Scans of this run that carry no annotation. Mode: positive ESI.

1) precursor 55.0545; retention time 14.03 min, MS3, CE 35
ProductMz, height
53.208, 100
50.597, 93

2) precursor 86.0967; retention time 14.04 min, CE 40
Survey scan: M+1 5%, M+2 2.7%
ProductMz, height
86.097, 100
69.070, 18

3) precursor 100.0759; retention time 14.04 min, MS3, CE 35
ProductMz, height
100.075, 100
71.898, 15
56.050, 38
50.346, 18

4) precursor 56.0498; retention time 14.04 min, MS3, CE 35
ProductMz, height
56.050, 100
52.519, 70

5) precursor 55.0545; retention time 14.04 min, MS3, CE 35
ProductMz, height
52.601, 77
51.754, 97
50.936, 100

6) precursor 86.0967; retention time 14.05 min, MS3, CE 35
ProductMz, height
83.390, 84
78.007, 80
76.620, 73
75.574, 95
74.725, 79
73.696, 85
68.178, 77
67.489, 93
59.553, 78
55.616, 100
51.604, 77

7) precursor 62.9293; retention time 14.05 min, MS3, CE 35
ProductMz, height
62.929, 100
60.440, 34

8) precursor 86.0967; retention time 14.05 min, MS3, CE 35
ProductMz, height
86.097, 100
80.738, 60
60.235, 65

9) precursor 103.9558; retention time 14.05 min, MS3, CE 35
ProductMz, height
71.165, 95
62.930, 100

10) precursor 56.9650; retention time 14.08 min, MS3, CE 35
ProductMz, height
56.966, 100
56.328, 80

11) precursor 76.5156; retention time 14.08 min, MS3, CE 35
ProductMz, height
66.152, 100

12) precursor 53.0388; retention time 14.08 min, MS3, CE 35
ProductMz, height
51.410, 100

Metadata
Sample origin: Homo sapiens
Acquired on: Thermo Fusion Tribrid Orbitrap
Sample: extract: 80% methanol with 0.1% formic acid; material: feces; chromatography: Reversed phase; BEH C18 column (2.1 × 100 mm, 1.7 µm particle size; ); treatment: defined diet
Dataset: Global profiling for human feces
